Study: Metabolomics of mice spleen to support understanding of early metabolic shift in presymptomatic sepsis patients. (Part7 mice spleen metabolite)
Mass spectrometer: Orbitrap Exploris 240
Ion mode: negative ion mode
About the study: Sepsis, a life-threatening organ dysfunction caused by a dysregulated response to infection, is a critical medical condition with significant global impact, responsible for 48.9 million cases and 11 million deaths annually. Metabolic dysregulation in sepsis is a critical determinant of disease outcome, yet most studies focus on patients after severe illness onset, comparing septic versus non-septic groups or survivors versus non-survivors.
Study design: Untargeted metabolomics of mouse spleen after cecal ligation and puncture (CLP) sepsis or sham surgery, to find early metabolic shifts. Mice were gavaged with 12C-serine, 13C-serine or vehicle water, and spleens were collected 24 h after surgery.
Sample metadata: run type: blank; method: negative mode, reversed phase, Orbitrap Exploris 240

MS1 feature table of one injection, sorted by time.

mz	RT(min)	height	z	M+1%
102.934	11.26	7.6e4	-	-
426.829	11.26	5.0e4	-	-
241.914	11.26	4.7e4	-	-
141.936	11.26	3.5e4	-	-
176.949	11.26	3.4e4	-	-
597.790	11.26	2.2e4	-	-
178.904	11.27	4.0e4	-	-
214.880	11.27	3.1e4	-	-
582.881	11.29	3.9e4	-	-
519.778	11.30	5.0e4	-	-
209.919	11.30	3.9e4	-	-
170.833	11.30	3.5e4	-	-
369.878	11.30	3.4e4	-	-
402.851	11.30	2.6e4	-	-
141.868	11.30	2.5e4	-	-
165.894	11.31	3.9e4	-	-
672.780	11.31	3.7e4	-	-
464.880	11.31	3.3e4	-	-
630.764	11.31	3.2e4	-	-
136.906	11.31	3.1e4	-	-
159.008	11.31	2.7e4	-	-
611.718	11.32	3.7e4	-	-
308.864	11.32	3.7e4	-	-
137.896	11.32	2.9e4	-	-
258.890	11.32	2.6e4	-	-
496.790	11.33	5.7e4	-	-
557.871	11.33	2.9e4	-	-
134.988	11.33	2.6e4	-	-
446.832	11.34	2.7e4	-	-
488.778	11.35	3.9e4	-	-
181.907	11.35	3.3e4	-	-
187.098	11.35	3.0e4	-	-
127.867	11.35	2.9e4	-	-
541.824	11.35	2.7e4	-	-
219.845	11.36	4.9e4	-	-
186.934	11.36	3.6e4	-	-
262.888	11.36	3.4e4	-	-
148.939	11.36	3.3e4	-	-
260.981	11.36	2.6e4	-	-
417.848	11.36	2.5e4	-	-
346.864	11.37	4.4e4	-	-
290.890	11.37	3.2e4	-	-
204.974	11.37	3.2e4	-	-
256.867	11.37	3.2e4	-	-
260.902	11.37	3.1e4	-	-
466.796	11.37	3.1e4	-	-
178.949	11.37	3.0e4	-	-
189.940	11.38	3.3e4	-	-
673.705	11.38	2.3e4	-	-
174.926	11.39	5.0e4	-	-
594.839	11.39	4.0e4	-	-
507.876	11.39	3.6e4	-	-
451.808	11.39	3.3e4	-	-
778.711	11.41	4.1e4	-	-
748.724	11.41	3.2e4	-	-
218.868	11.41	2.7e4	-	-
525.772	11.41	2.3e4	-	-
102.934	11.42	8.7e4	-	-
407.879	11.42	4.3e4	-	-
258.890	11.42	3.8e4	-	-
211.911	11.42	3.2e4	-	-
624.709	11.42	3.1e4	-	-
209.928	11.42	2.9e4	-	-
348.839	11.42	2.9e4	-	-
186.853	11.42	2.7e4	-	-
790.696	11.43	3.2e4	-	-
588.819	11.43	3.1e4	-	-
206.966	11.43	2.9e4	-	-
355.849	11.43	2.5e4	-	-
219.951	11.44	1.0e5	-	-
522.776	11.44	3.7e4	-	-
550.800	11.44	3.6e4	-	-
667.703	11.44	2.9e4	-	-
657.718	11.44	2.9e4	-	-
482.811	11.44	2.8e4	-	-
289.895	11.45	4.1e4	-	-
337.876	11.46	2.9e4	-	-
256.920	11.46	2.4e4	-	-
221.842	11.47	4.0e4	-	-
481.793	11.47	2.7e4	-	-
146.899	11.47	2.4e4	-	-
206.855	11.48	5.7e4	-	-
278.890	11.48	5.2e4	-	-
458.862	11.48	4.6e4	-	-
216.870	11.48	3.8e4	-	-
191.946	11.48	3.5e4	-	-
426.103	11.48	3.4e4	-	-
101.981	11.48	3.4e4	-	-
149.004	11.49	4.6e4	-	-
541.824	11.49	3.9e4	-	-
330.827	11.49	3.3e4	-	-
114.949	11.49	2.6e4	-	-
225.905	11.49	2.6e4	-	-
488.778	11.49	2.3e4	-	-
619.767	11.50	4.4e4	-	-
617.767	11.50	3.7e4	-	-
557.813	11.50	3.1e4	-	-
367.877	11.50	3.1e4	-	-
477.778	11.50	2.8e4	-	-
417.850	11.50	2.7e4	-	-
293.179	11.50	2.4e4	-	-
556.817	11.51	4.9e4	-	-
262.858	11.51	4.2e4	-	-
246.908	11.51	4.1e4	-	-
159.887	11.51	3.9e4	-	-
236.879	11.51	3.1e4	-	-
344.864	11.51	2.7e4	-	-
462.878	11.53	9.0e4	-	-
227.901	11.53	4.4e4	-	-
314.848	11.53	3.0e4	-	-
100.953	11.54	3.6e4	-	-
208.977	11.54	3.4e4	-	-
330.899	11.54	3.3e4	-	-
667.704	11.54	3.1e4	-	-
744.784	11.55	3.9e4	-	-
261.889	11.55	3.5e4	-	-
117.000	11.55	3.0e4	-	-
221.954	11.55	2.6e4	-	-
248.922	11.56	3.2e4	-	-
394.817	11.56	3.0e4	-	-
89.941	11.57	4.1e4	-	-
669.750	11.57	3.6e4	-	-
342.825	11.57	2.3e4	-	-
204.974	11.58	4.2e4	-	-
199.887	11.58	4.0e4	-	-
402.851	11.58	3.9e4	-	-
202.929	11.58	3.4e4	-	-
538.826	11.58	2.8e4	-	-
766.696	11.59	3.6e4	-	-
324.908	11.59	3.4e4	-	-
327.906	11.59	3.0e4	-	-
412.192	11.60	9.6e4	-	-
83.931	11.60	6.8e4	-	-
480.811	11.60	5.5e4	-	-
241.914	11.60	5.4e4	-	-
182.902	11.60	5.4e4	-	-
165.844	11.60	5.1e4	-	-
292.883	11.60	3.8e4	-	-
171.947	11.60	3.5e4	-	-
414.851	11.60	3.4e4	-	-
127.867	11.60	3.2e4	-	-
602.765	11.60	3.0e4	-	-
138.899	11.60	2.4e4	-	-
710.723	11.60	2.3e4	-	-
155.897	11.61	4.3e4	-	-
251.938	11.61	4.2e4	-	-
610.810	11.61	4.1e4	-	-
147.942	11.61	3.1e4	-	-
231.924	11.61	2.8e4	-	-
367.877	11.61	2.8e4	-	-
388.890	11.61	2.7e4	-	-
217.859	11.61	2.5e4	-	-
365.884	11.62	4.4e4	-	-
468.816	11.62	3.7e4	-	-
214.926	11.62	3.4e4	-	-
308.863	11.62	2.6e4	-	-
526.810	11.62	2.3e4	-	-
212.921	11.64	5.9e4	-	-
266.896	11.64	3.8e4	-	-
426.829	11.64	3.7e4	-	-
166.994	11.64	3.6e4	-	-
690.751	11.64	3.4e4	-	-
320.833	11.64	2.9e4	-	-
380.922	11.65	4.5e4	-	-
146.884	11.65	4.4e4	-	-
463.890	11.65	4.0e4	-	-
793.690	11.65	3.4e4	-	-
493.819	11.65	2.7e4	-	-
102.934	11.66	7.8e4	-	-
464.803	11.66	4.3e4	-	-
130.984	11.66	3.8e4	-	-
535.807	11.66	3.3e4	-	-
204.974	11.66	3.0e4	-	-
464.164	11.67	3.2e4	-	-
137.896	11.67	2.8e4	-	-
236.920	11.67	2.6e4	-	-
466.796	11.67	2.5e4	-	-
176.949	11.69	4.1e4	-	-
251.915	11.69	3.9e4	-	-
517.779	11.69	3.6e4	-	-
141.936	11.69	3.2e4	-	-
407.879	11.69	3.0e4	-	-
230.905	11.69	2.7e4	-	-
306.925	11.69	2.6e4	-	-
102.933	11.70	8.9e4	-	-
339.233	11.70	4.8e4	-	-
598.854	11.70	4.2e4	-	-
306.908	11.70	3.4e4	-	-
101.981	11.70	3.0e4	-	-
214.880	11.70	3.0e4	-	-
450.842	11.70	2.5e4	-	-
748.724	11.70	2.4e4	-	-
256.868	11.71	3.6e4	-	-
147.935	11.71	3.4e4	-	-
597.791	11.71	3.2e4	-	-
148.939	11.71	3.1e4	-	-
355.850	11.71	2.9e4	-	-
319.890	11.71	2.5e4	-	-
539.826	11.71	2.4e4	-	-
170.833	11.72	4.4e4	-	-
